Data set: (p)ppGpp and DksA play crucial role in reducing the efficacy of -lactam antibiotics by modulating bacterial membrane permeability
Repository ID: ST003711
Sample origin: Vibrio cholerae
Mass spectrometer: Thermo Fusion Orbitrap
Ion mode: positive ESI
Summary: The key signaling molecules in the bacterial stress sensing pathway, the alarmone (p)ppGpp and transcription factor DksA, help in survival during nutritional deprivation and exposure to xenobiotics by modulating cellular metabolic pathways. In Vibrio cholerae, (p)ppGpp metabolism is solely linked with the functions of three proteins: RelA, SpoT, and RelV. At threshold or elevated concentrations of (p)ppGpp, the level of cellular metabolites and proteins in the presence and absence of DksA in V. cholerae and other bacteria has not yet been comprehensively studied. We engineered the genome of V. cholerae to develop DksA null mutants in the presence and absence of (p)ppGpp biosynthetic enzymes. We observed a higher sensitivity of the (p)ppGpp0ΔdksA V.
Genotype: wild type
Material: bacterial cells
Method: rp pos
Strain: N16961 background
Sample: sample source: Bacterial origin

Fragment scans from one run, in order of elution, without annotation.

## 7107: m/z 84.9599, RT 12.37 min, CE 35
72.4082  100 / 56.9651  95.

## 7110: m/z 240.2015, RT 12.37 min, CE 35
240.2029  100 / 223.8896  33 / 221.1652  40 / 175.1028  31 / 114.8788  32 / 109.8615  34.

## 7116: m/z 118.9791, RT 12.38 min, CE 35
91.0545  100 / 72.0812  76 / 61.9607  76 / 60.0335  66.

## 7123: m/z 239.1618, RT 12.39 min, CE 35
239.1627  100 / 98.0841  13 / 74.0715  11 / 58.0529  12.

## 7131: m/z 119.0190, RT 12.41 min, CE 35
91.0546  100 / 72.0812  62 / 68.9741  59 / 62.0609  53 / 59.9437  66.

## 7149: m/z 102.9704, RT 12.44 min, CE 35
74.0604  55 / 69.3410  52 / 59.6917  51 / 56.0498  100 / 54.5607  57 / 51.5686  49 / 51.1255  45.

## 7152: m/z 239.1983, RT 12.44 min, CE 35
239.1992  100 / 158.9650  5 / 95.0861  5.

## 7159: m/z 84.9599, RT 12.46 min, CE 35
73.4053  68 / 69.6478  90 / 66.0531  100 / 62.2711  83 / 61.1764  78.

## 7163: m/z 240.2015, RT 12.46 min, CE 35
240.2019  100 / 206.9214  63 / 204.9624  71 / 202.1391  73 / 192.8617  63 / 186.8298  60 / 181.0649  66 / 134.8841  63.

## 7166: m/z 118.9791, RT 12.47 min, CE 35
106.1367  76 / 100.0711  83 / 81.1010  91 / 65.0985  100.

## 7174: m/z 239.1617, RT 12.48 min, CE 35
239.1631  100 / 167.7979  16 / 162.1432  13 / 151.1115  14 / 128.1098  13 / 114.9195  14 / 95.0860  15 / 79.0545  16 / 71.0288  14 / 66.1000  14.

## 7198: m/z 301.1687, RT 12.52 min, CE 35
301.1702  92 / 286.9341  33 / 283.9490  19 / 273.1743  29 / 258.9389  29 / 235.9400  19 / 233.1435  28 / 133.0179  20 / 128.9746  19 / 91.9130  19 / 86.9089  18 / 84.9603  100 / 67.9687  21.

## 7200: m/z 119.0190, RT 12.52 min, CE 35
115.4958  78 / 103.5283  93 / 91.0547  99 / 86.9930  99 / 72.0811  100 / 69.6738  85.

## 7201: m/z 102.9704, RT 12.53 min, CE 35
95.6338  66 / 74.0604  100 / 72.9491  57 / 61.1571  72 / 57.4803  66 / 57.2199  55 / 56.4317  55 / 51.1483  56.

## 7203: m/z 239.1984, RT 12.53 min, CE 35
239.1991  100 / 201.1672  5 / 192.9781  5 / 180.8217  5 / 169.2049  5 / 81.0703  6 / 58.0006  5 / 57.0702  5 / 53.9952  5.

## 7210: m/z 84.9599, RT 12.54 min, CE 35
82.2992  60 / 71.6553  56 / 68.8807  51 / 56.9651  100 / 53.7883  59 / 53.1648  56.

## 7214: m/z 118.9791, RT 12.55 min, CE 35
85.1869  53 / 77.3732  45 / 72.0447  100 / 52.4925  43.

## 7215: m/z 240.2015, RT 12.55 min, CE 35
240.2027  100 / 224.1306  45 / 208.7724  46 / 171.9018  41 / 137.9695  43 / 113.0797  46 / 77.0738  40.

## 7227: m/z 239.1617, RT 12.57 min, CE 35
239.1633  100 / 165.1794  13.

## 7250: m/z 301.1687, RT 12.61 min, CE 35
301.1698  79 / 286.9336  28 / 273.1753  25 / 207.2641  16 / 169.1665  19 / 105.9052  18 / 84.9602  100 / 56.9651  20.

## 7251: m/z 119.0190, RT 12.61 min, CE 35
114.1841  67 / 112.2106  77 / 91.0545  100 / 86.7373  71 / 77.8145  72 / 66.0220  73 / 62.9880  67 / 62.5418  68 / 55.5395  80.

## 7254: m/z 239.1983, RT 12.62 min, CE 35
239.1992  100 / 173.5462  20 / 153.4532  6 / 150.4964  6 / 145.2775  9 / 99.1478  7 / 88.3542  6 / 81.0703  9 / 79.1832  6 / 68.6527  6 / 60.6124  6.

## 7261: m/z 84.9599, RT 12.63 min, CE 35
81.1307  62 / 73.8414  41 / 73.6500  51 / 72.9943  44 / 57.2198  43 / 56.9650  100.

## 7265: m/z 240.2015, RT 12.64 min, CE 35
240.2023  100 / 215.2317  34 / 205.5844  40 / 122.7138  36 / 114.8210  36 / 108.5112  38 / 72.1795  35 / 68.8666  32 / 60.9511  33 / 59.1932  33 / 56.5854  31.

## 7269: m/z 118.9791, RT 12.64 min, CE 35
108.8314  86 / 104.7231  79 / 91.0547  85 / 88.4966  86 / 81.3829  79 / 75.0504  78 / 72.0446  100 / 66.1088  83 / 62.0983  76 / 59.6489  71 / 54.3770  98.

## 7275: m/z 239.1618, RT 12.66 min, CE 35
239.1630  100 / 220.2598  16 / 169.2107  14 / 152.8836  15 / 142.9184  14 / 142.1131  14 / 119.0865  16 / 78.9674  13 / 57.0700  14 / 55.9129  13 / 51.9022  16.

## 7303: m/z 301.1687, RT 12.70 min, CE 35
301.1699  100 / 286.9331  44 / 273.1750  27 / 233.1441  37 / 161.0119  24 / 149.9996  22 / 149.9804  29 / 84.9602  96 / 56.9650  37.

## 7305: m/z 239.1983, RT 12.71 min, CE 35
239.1993  100 / 224.9276  8 / 122.8558  5 / 91.0575  6 / 76.8708  5 / 65.9288  5 / 60.9284  5.

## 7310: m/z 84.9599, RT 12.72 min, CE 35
56.9651  100 / 52.4256  69.

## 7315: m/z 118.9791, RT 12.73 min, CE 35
109.4033  57 / 97.5453  61 / 91.0546  100 / 72.0809  64 / 72.0446  80 / 71.3898  63 / 64.6510  57 / 56.8455  55 / 54.8455  53.

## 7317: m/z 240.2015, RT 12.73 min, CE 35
240.2024  100 / 224.9025  41 / 216.0866  33 / 199.1006  35 / 100.1071  40 / 80.0777  36 / 72.9706  40.

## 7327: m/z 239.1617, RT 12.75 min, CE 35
239.1629  100 / 209.7942  16 / 128.1347  15 / 58.9456  12 / 54.0390  12.

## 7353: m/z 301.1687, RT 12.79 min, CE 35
301.1701  100 / 286.9330  30 / 273.1749  48 / 245.9683  24 / 180.7903  25 / 161.0127  33 / 132.9650  24 / 84.9600  92 / 61.0796  21.

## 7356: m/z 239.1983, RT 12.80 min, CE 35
239.1991  100 / 165.1858  6 / 129.9298  6 / 95.0859  7 / 93.0847  6 / 91.0576  9 / 91.0547  6 / 81.0702  7 / 70.0006  6.

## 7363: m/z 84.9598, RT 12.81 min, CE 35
81.9278  100 / 79.8519  75 / 75.7199  84 / 56.9651  98 / 51.2988  77.

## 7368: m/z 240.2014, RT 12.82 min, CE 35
240.2029  100 / 225.0146  58 / 221.1200  47 / 124.9746  53 / 100.8693  51 / 99.1172  43.

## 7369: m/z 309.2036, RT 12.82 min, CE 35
309.2049  100 / 265.1696  10 / 162.0343  11 / 161.1954  10 / 119.9168  10 / 86.9262  9 / 84.9602  11 / 70.0505  9.

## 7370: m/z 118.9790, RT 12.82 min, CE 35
109.0364  32 / 105.0876  30 / 96.0521  35 / 91.0546  100 / 73.0844  32 / 72.0811  32 / 72.0446  32 / 68.9634  32 / 55.9377  37 / 52.9663  31.

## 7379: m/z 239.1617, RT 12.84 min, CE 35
239.1625  100 / 209.1955  20 / 196.8206  20 / 109.1296  20 / 91.0577  24 / 90.9168  17 / 87.0435  20 / 67.0544  24 / 61.9118  23 / 57.0702  23.

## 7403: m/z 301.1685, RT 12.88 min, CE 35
301.1702  100 / 273.1740  33 / 123.0594  19 / 84.9601  67 / 60.9485  28.
